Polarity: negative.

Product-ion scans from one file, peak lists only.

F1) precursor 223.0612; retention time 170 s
# DOMINANT [60-100%]
223.0612
# MAJOR [25-60%]
163.0402

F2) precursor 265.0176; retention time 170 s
# DOMINANT [60-100%]
265.0175

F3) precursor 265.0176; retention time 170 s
# DOMINANT [60-100%]
265.0176
# TRACE [0-5%]
202.0788

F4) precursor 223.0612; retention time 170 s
# DOMINANT [60-100%]
223.0613
# MAJOR [25-60%]
163.0401

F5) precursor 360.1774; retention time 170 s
# DOMINANT [60-100%]
360.1773

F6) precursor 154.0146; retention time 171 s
# DOMINANT [60-100%]
154.0146

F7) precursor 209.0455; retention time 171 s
# DOMINANT [60-100%]
207.0510, 209.0455

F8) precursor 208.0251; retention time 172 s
# DOMINANT [60-100%]
208.0251

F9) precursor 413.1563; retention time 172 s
# DOMINANT [60-100%]
413.1562

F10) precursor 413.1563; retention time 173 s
# DOMINANT [60-100%]
172.0618, 413.1565
# MINOR [5-25%]
130.0512, 240.0879, 202.0788

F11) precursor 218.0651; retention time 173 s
# DOMINANT [60-100%]
217.0619
# MINOR [5-25%]
218.0651

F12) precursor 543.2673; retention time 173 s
# DOMINANT [60-100%]
543.2673

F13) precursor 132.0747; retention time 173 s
# DOMINANT [60-100%]
131.0714
# MINOR [5-25%]
132.0747

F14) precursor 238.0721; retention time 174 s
# DOMINANT [60-100%]
238.0721
# MAJOR [25-60%]
208.0616

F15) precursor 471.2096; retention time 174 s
# DOMINANT [60-100%]
471.2094
# MAJOR [25-60%]
187.0723, 283.1299, 171.0774

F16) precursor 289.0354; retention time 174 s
# DOMINANT [60-100%]
289.0356
# MAJOR [25-60%]
245.0457

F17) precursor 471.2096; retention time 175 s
# DOMINANT [60-100%]
471.2096

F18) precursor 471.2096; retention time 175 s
# DOMINANT [60-100%]
471.2096, 187.0725
# MAJOR [25-60%]
283.1300

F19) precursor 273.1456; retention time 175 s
# DOMINANT [60-100%]
273.1456

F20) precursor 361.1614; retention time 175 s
# DOMINANT [60-100%]
361.1614

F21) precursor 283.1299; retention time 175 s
# DOMINANT [60-100%]
283.1299

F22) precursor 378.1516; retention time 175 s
# DOMINANT [60-100%]
315.1562, 378.1516
# MINOR [5-25%]
316.1598
# TRACE [0-5%]
317.1618

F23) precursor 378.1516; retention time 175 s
# DOMINANT [60-100%]
61.9884
# TRACE [0-5%]
202.0788

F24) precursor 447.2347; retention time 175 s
# DOMINANT [60-100%]
447.2347

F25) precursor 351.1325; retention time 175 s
# DOMINANT [60-100%]
351.1326

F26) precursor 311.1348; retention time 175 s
# DOMINANT [60-100%]
131.0717

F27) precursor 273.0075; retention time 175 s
# DOMINANT [60-100%]
273.0075

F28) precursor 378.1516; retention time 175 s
# DOMINANT [60-100%]
61.9884
# MINOR [5-25%]
202.0788

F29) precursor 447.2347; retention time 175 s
# DOMINANT [60-100%]
131.0714
# MINOR [5-25%]
315.1560, 85.0658
# TRACE [0-5%]
202.0788

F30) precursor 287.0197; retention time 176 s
# DOMINANT [60-100%]
243.0302
# MAJOR [25-60%]
199.0402
# MINOR [5-25%]
287.0203

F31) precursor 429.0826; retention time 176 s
# DOMINANT [60-100%]
429.0823

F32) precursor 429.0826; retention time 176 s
# DOMINANT [60-100%]
429.0829

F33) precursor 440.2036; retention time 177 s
# DOMINANT [60-100%]
440.2036

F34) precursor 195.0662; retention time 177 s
# DOMINANT [60-100%]
195.0663

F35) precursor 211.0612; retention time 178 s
# DOMINANT [60-100%]
211.0612
# MINOR [5-25%]
209.0665

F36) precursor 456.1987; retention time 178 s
# DOMINANT [60-100%]
456.1987
# MINOR [5-25%]
159.0662
# TRACE [0-5%]
163.0611, 160.0697

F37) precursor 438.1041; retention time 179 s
# DOMINANT [60-100%]
438.1041

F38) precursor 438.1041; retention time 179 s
# DOMINANT [60-100%]
394.1143, 137.0245, 202.0788

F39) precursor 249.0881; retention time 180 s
# DOMINANT [60-100%]
249.0881

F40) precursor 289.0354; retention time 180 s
# DOMINANT [60-100%]
289.0354

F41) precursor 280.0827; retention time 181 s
# DOMINANT [60-100%]
280.0827

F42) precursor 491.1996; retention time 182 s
# DOMINANT [60-100%]
491.1996

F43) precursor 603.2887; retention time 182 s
# DOMINANT [60-100%]
603.2891, 129.0670

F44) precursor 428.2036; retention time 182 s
# DOMINANT [60-100%]
428.2036

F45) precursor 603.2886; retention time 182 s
# DOMINANT [60-100%]
211.0611, 603.2886

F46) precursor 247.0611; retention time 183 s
# DOMINANT [60-100%]
247.0611

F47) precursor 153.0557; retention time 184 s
# DOMINANT [60-100%]
109.0659, 153.0557

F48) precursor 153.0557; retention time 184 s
# DOMINANT [60-100%]
109.0660, 153.0558

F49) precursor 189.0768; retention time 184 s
# DOMINANT [60-100%]
189.0768
# MINOR [5-25%]
153.0557

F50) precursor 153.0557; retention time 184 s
# DOMINANT [60-100%]
153.0557
# MINOR [5-25%]
151.0612

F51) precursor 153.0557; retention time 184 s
# DOMINANT [60-100%]
109.0661, 153.0560

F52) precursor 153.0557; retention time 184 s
# DOMINANT [60-100%]
109.0660, 153.0558

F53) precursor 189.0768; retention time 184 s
# DOMINANT [60-100%]
189.0768
# MAJOR [25-60%]
129.0558

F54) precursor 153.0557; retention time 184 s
# DOMINANT [60-100%]
109.0661, 153.0559

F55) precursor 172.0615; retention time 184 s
# DOMINANT [60-100%]
172.0617
# MAJOR [25-60%]
130.0511

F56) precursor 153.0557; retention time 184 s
# DOMINANT [60-100%]
109.0660
# MINOR [5-25%]
153.0557

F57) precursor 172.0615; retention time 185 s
# DOMINANT [60-100%]
172.0615
# MINOR [5-25%]
153.0557

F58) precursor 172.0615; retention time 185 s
# DOMINANT [60-100%]
172.0615, 130.0511

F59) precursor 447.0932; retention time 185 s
# DOMINANT [60-100%]
447.0929
# MINOR [5-25%]
139.0400

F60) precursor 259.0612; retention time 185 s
# DOMINANT [60-100%]
259.0595
# MAJOR [25-60%]
231.0648, 188.0466
# MINOR [5-25%]
216.0413, 202.0788
